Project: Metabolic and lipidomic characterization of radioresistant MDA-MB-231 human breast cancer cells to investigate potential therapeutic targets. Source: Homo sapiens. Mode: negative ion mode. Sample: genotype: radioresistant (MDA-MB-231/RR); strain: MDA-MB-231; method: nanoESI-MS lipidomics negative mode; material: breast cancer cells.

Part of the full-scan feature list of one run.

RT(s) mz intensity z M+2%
1 760.4 8.9e3 - -
2 788.4 1.4e4 - -
2 747.5 8.9e3 1 -
2 608.8 8.4e3 - -
3 563.3 1.8e4 - -
3 586.5 7.6e3 - -
3 586.6 9.8e3 - -
3 788.1 1.1e4 - -
3 564.2 1.2e4 - -
3 788.7 9.9e3 - -
4 594.0 1.2e4 - -
4 577.9 7.7e3 - -
4 535.0 9.2e3 - -
4 787.3 8.9e3 - -
4 885.6 8.6e3 - -
4 537.0 1.3e4 - -
4 561.8 9.8e3 - -
5 586.9 1.1e4 - -
5 536.6 1.2e4 - -
5 561.0 8.2e3 - -
5 584.8 1.7e4 - -
5 787.8 1.1e4 - -
5 562.4 8.9e3 - -
5 747.6 8.5e3 1 -
6 616.1 9.4e3 - -
6 608.8 8.9e3 - -
6 582.6 7.8e3 - -
6 596.2 7.7e3 - -
6 608.5 7.6e3 - -
6 807.7 9.9e3 - -
6 615.9 7.9e3 1 -
6 611.9 7.6e3 - -
6 584.3 1.2e4 - -
6 885.5 9.4e3 - -
6 608.1 7.9e3 - -
6 565.3 1.2e4 - -
6 585.1 1.4e4 - -
7 596.2 9.1e3 - -
7 747.5 8.0e3 - -
7 585.7 9.8e3 - -
7 718.5 7.7e3 - -
7 785.5 1.1e4 - -
7 787.7 9.8e3 - -
7 608.8 8.3e3 - -
7 583.0 7.9e3 - -
8 807.6 8.8e3 - -
8 584.0 8.7e3 - -
8 718.5 8.2e3 - -
8 788.6 1.3e4 - -
8 564.1 1.3e4 - -
8 787.9 1.1e4 - -
8 565.7 8.3e3 - -
8 563.5 1.5e4 - -
8 885.6 1.1e4 - -
8 610.0 8.4e3 - -
8 561.1 8.2e3 - -
8 577.8 7.6e3 1 -
9 564.5 1.1e4 - -
9 534.8 8.0e3 - -
9 565.1 1.1e4 - -
9 808.4 7.7e3 - -
9 587.2 7.6e3 - -
9 786.1 1.5e4 - -
10 564.9 1.3e4 - -
10 611.0 8.0e3 - -
10 718.6 7.6e3 - -
10 562.3 1.4e4 - -
10 760.1 8.6e3 - -
10 582.6 8.2e3 - -
10 595.0 7.9e3 - -
10 566.1 9.7e3 - -
10 747.6 9.0e3 - -
11 885.6 9.9e3 - -
11 561.8 7.6e3 - -
11 586.9 9.1e3 - -
11 785.3 9.1e3 - -
11 585.1 1.6e4 - -
11 785.6 1.2e4 - -
11 565.9 8.4e3 - -
12 568.1 8.0e3 1 -
12 564.1 1.5e4 - -
12 559.0 7.8e3 - -
12 563.0 1.8e4 - -
12 608.5 8.1e3 - -
12 596.2 7.7e3 - -
12 565.6 8.3e3 - -
12 562.5 1.3e4 - -
13 760.4 1.1e4 - -
13 610.3 8.9e3 - -
13 564.5 1.2e4 - -
13 584.2 1.1e4 - -
13 596.2 9.3e3 - -
13 616.0 8.3e3 - -
13 787.3 1.0e4 - -
13 594.1 1.3e4 - -
14 584.8 1.6e4 - -
14 786.2 1.5e4 1 -
14 537.0 1.3e4 - -
14 612.8 7.6e3 - -
14 885.6 9.3e3 - -
14 788.3 1.5e4 1 -
14 807.9 9.0e3 - -
14 747.5 7.9e3 - -
14 585.1 1.6e4 - -
14 535.1 1.1e4 - -
14 788.5 1.1e4 1 -
15 610.8 8.4e3 - -
15 785.5 1.1e4 - -
15 760.1 8.8e3 - -
15 564.9 1.4e4 - -
15 608.8 7.7e3 - -
15 535.1 1.0e4 - -
15 747.6 7.7e3 - -
15 566.2 8.8e3 - -
15 586.2 9.4e3 - -
15 760.2 8.3e3 - -
15 606.9 8.1e3 - -
15 594.1 1.2e4 - -
15 807.8 9.6e3 - -
15 566.1 9.3e3 - -
16 786.8 1.3e4 - -
16 536.4 1.0e4 - -
16 787.5 9.6e3 - -
16 785.9 1.2e4 - -
16 578.1 7.6e3 1 -
16 584.3 1.1e4 - -
16 534.9 8.7e3 - -
16 759.8 8.7e3 - -
16 616.0 8.3e3 - -
16 586.3 9.4e3 - -
17 563.0 1.8e4 - -
17 583.9 9.1e3 - -
17 585.1 1.6e4 1 -
18 787.5 9.0e3 - -
18 610.5 8.7e3 - -
18 594.2 1.2e4 - -
18 788.3 1.1e4 - -
18 586.9 1.1e4 - -
18 565.2 1.5e4 - -
18 558.9 8.0e3 - -
18 537.0 1.4e4 - -
18 785.9 1.4e4 - -
19 564.4 1.4e4 - -
19 885.5 9.4e3 - -
19 536.6 1.1e4 - -
19 610.2 9.2e3 - -
19 563.1 2.0e4 - -
19 584.7 1.7e4 1 -
19 563.7 1.3e4 - -
19 534.8 8.9e3 - -
19 539.0 7.7e3 - -
19 785.5 9.8e3 - -
20 565.0 1.5e4 1 -
20 786.5 1.2e4 - -
20 594.2 1.1e4 1 -
20 747.5 8.3e3 - -
20 786.5 1.1e4 - -
20 565.7 9.8e3 - -
20 566.2 9.0e3 - -
20 608.9 8.5e3 - -
20 584.0 1.1e4 - -
20 562.0 9.5e3 - -
20 585.9 8.9e3 - -
20 787.1 8.6e3 - -
20 535.3 8.2e3 - -
20 562.3 1.1e4 - -
21 610.2 9.3e3 - -
21 786.1 1.2e4 - -
21 788.3 1.2e4 1 -
21 582.9 7.7e3 - -
22 559.0 7.6e3 - -
22 565.0 1.5e4 1 -
22 564.1 1.5e4 - -
22 616.0 8.5e3 - -
23 558.9 8.0e3 - -
23 587.1 9.8e3 - -
23 586.9 1.0e4 - -
23 536.2 9.3e3 - -
23 566.2 9.2e3 - -
23 561.0 8.4e3 - -
23 564.4 1.1e4 - -
23 885.6 9.2e3 - -
24 564.9 1.4e4 - -
24 594.2 1.2e4 - -
24 534.9 9.2e3 - -
24 608.8 7.7e3 - -
24 537.0 1.3e4 - -
24 562.1 9.7e3 - -
24 807.8 8.0e3 - -
25 536.0 8.3e3 - -
25 788.5 1.1e4 - -
25 611.0 7.9e3 - -
25 584.3 1.3e4 - -
25 616.2 7.9e3 - -
25 584.9 1.8e4 - -
25 584.7 1.6e4 - -
25 610.3 9.0e3 - -
25 564.2 1.4e4 - -
25 785.9 1.3e4 - -
25 786.3 1.3e4 - -
